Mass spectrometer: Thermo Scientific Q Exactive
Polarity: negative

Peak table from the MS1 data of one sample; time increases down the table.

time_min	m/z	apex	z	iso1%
11.67	167.013	2.3e5	-	-
11.67	187.003	1.2e5	-	-
11.68	309.109	1.3e5	-	-
11.68	149.024	8.3e4	-	-
11.69	254.106	9.0e4	-	-
11.69	543.015	8.0e4	-	-
11.70	272.999	1.0e5	-	-
11.70	89.024	5.1e5	-	-
11.70	118.078	1.5e5	-	-
11.70	418.000	1.1e5	-	-
11.71	212.059	2.0e5	-	-
11.72	99.006	2.0e5	-	-
11.72	208.985	6.8e5	-	-
11.72	235.953	1.4e5	-	-
11.72	255.132	8.5e4	-	-
11.73	310.091	2.8e5	-	-
11.73	134.894	9.0e4	-	-
11.73	278.000	1.2e5	-	-
11.76	292.061	2.4e5	-	-
11.76	172.957	8.0e4	-	-
11.78	83.025	6.4e5	-	-
11.79	227.067	2.0e5	-	-
11.80	116.112	7.1e5	-	-
11.80	173.056	1.1e5	-	-
11.80	143.991	1.0e5	-	-
11.81	116.030	3.8e5	-	-
11.81	518.101	1.2e5	-	-
11.81	122.975	2.4e5	-	-
11.82	116.032	5.4e5	-	-
11.82	131.090	3.7e5	-	-
11.83	136.051	5.7e5	-	-
11.83	116.111	5.0e5	-	-
11.83	306.040	3.0e5	-	-
11.83	171.066	1.2e5	-	-
11.84	91.031	2.0e5	-	-
11.84	72.993	1.9e5	-	-
11.84	301.151	1.4e5	-	-
11.85	248.197	1.8e5	-	-
11.86	106.041	7.9e4	-	-
11.87	115.040	3.6e5	-	-
11.87	92.062	1.2e5	-	-
11.87	245.218	1.1e5	-	-
11.87	156.027	1.0e5	-	-
11.88	100.030	2.4e5	-	-
11.88	139.043	8.8e4	-	-
11.88	184.995	4.0e5	-	-
11.89	74.999	2.5e5	-	-
11.90	116.032	3.4e5	-	-
11.90	72.993	2.8e5	-	-
11.91	247.943	1.2e5	-	-
11.92	74.999	3.3e5	-	-
11.92	116.031	3.3e5	-	-
11.93	100.030	4.4e5	-	-
11.93	102.056	1.5e5	-	-
11.93	145.030	7.9e4	-	-
11.94	220.945	1.1e5	-	-
11.95	83.025	4.2e5	-	-
11.95	74.999	3.8e5	-	-
11.95	92.063	2.1e5	-	-
11.95	245.222	1.9e5	-	-
11.95	118.083	8.5e4	-	-
11.96	134.047	3.6e5	-	-
11.96	73.020	3.1e5	-	-
11.96	92.007	2.4e5	-	-
11.96	220.948	1.4e5	-	-
11.96	72.993	3.1e5	-	-
11.96	247.946	2.3e5	-	-
11.96	244.974	2.3e5	-	-
11.96	87.027	2.1e5	-	-
11.96	74.003	1.3e5	-	-
11.96	221.155	1.2e5	-	-
11.97	185.155	6.9e5	-	-
11.97	165.019	2.0e5	-	-
11.97	223.056	1.4e5	-	-
11.97	128.071	1.3e5	-	-
11.98	116.111	2.4e5	-	-
11.98	153.058	1.1e5	-	-
11.98	115.040	3.5e5	-	-
11.98	134.047	3.4e5	-	-
11.98	141.070	8.0e4	-	-
11.99	91.031	6.9e5	-	-
11.99	87.027	2.7e5	-	-
12.00	89.024	5.7e5	-	-
12.00	72.993	3.4e5	-	-
12.00	393.141	1.4e5	-	-
12.00	153.058	1.2e5	-	-
12.00	104.034	3.3e5	-	-
12.00	128.071	1.3e5	-	-
12.00	367.153	8.0e4	-	-
12.01	73.029	4.3e5	-	-
12.01	131.090	3.6e5	-	-
12.01	115.040	3.6e5	1	8
12.01	92.006	3.5e5	-	-
12.01	73.020	4.2e5	-	-
12.01	101.024	3.7e5	-	-
12.01	87.027	3.0e5	-	-
12.02	244.977	2.5e5	-	-
12.02	116.972	8.4e4	-	-
12.02	74.999	5.7e5	-	-
12.02	103.022	1.5e5	-	-
12.03	220.946	1.5e5	-	-
12.04	366.150	6.2e5	-	-
12.04	201.071	3.1e5	-	-
12.04	518.101	8.3e4	1	45
12.04	73.020	5.7e5	-	-
12.05	139.043	9.5e4	-	-
12.05	74.999	6.3e5	-	-
12.05	73.029	4.3e5	-	-
12.05	102.046	1.6e5	-	-
12.06	76.039	2.7e5	-	-
12.06	153.058	1.6e5	-	-
12.07	244.972	3.3e5	-	-
12.07	72.993	3.3e5	-	-
12.07	101.024	3.6e5	-	-
12.07	134.047	3.4e5	-	-
12.07	191.019	9.7e4	-	-
12.07	76.028	8.6e4	-	-
12.08	122.045	6.8e5	-	-
12.08	244.022	1.7e5	-	-
12.08	241.011	9.9e4	-	-
12.08	259.076	3.7e5	-	-
12.08	187.097	2.0e5	1	10
12.08	246.028	1.1e5	-	-
12.08	433.115	8.3e4	-	-
12.09	73.020	5.6e5	-	-
12.09	92.063	4.6e5	-	-
12.09	350.109	2.6e5	1	18
12.09	87.027	4.5e5	-	-
12.09	173.056	1.0e5	-	-
12.09	183.992	1.0e5	-	-
12.09	215.032	8.5e4	-	-
12.10	89.024	6.2e5	-	-
12.10	92.006	4.9e5	-	-
12.10	73.029	4.0e5	-	-
12.10	135.045	2.6e5	-	-
12.10	87.009	1.5e5	-	-
12.10	184.154	9.7e4	-	-
12.10	74.003	2.9e5	-	-
12.11	130.041	1.0e5	-	-
12.12	259.129	2.6e5	-	-
12.12	156.066	1.0e5	-	-
12.12	307.113	8.7e4	-	-
12.13	94.980	6.6e5	-	-
12.13	87.027	4.3e5	-	-
12.13	123.092	2.0e5	-	-
12.13	161.045	2.0e5	-	-
12.13	225.054	9.3e4	-	-
12.13	223.056	1.9e5	-	-
12.13	125.052	1.7e5	-	-
12.13	514.671	8.7e4	-	-
12.14	117.075	5.5e5	-	-
12.14	128.035	4.8e5	1	10
12.14	292.080	2.4e5	-	-
12.14	104.062	1.7e5	-	-
12.14	184.152	1.2e5	-	-
12.14	376.066	1.1e5	-	-
12.14	305.022	9.0e4	-	-
12.14	73.020	6.9e5	-	-
12.14	134.047	3.6e5	-	-
12.14	72.993	3.0e5	-	-
12.14	195.051	2.3e5	-	-
12.14	149.112	1.2e5	-	-
12.15	73.029	4.1e5	-	-
12.15	77.015	1.5e5	-	-
12.15	277.087	1.0e5	-	-
12.15	86.051	9.7e4	-	-
12.15	88.039	1.2e5	-	-
12.15	334.127	8.4e4	-	-
12.16	117.075	4.8e5	-	-
12.16	453.162	1.0e5	-	-
12.16	89.024	5.6e5	-	-
12.16	87.027	5.3e5	-	-
12.16	186.080	2.6e5	-	-
12.16	232.077	1.7e5	-	-
12.16	246.064	1.2e5	-	-
12.17	73.020	6.6e5	-	-
12.17	179.056	5.7e5	-	-
12.17	166.995	1.9e5	-	-
12.17	105.072	1.7e5	-	-
12.17	369.153	1.4e5	-	-
12.17	76.039	3.4e5	-	-
12.17	86.051	1.0e5	-	-
12.18	134.047	3.6e5	-	-
12.18	239.077	2.4e5	-	-
12.18	309.131	1.9e5	-	-
12.18	222.046	4.7e5	-	-
12.18	128.035	4.3e5	1	5
12.18	372.163	1.1e5	-	-
12.18	370.933	7.9e4	-	-
12.19	104.034	6.7e5	-	-
12.19	94.980	6.4e5	-	-
12.19	72.993	3.3e5	-	-
12.19	117.033	2.0e5	-	-
12.19	564.228	1.4e5	-	-
12.19	186.076	1.2e5	-	-
12.19	76.028	1.1e5	-	-
12.19	275.108	7.9e4	-	-
12.19	92.063	4.8e5	-	-
12.19	120.045	1.5e5	-	-
12.19	242.087	1.0e5	-	-
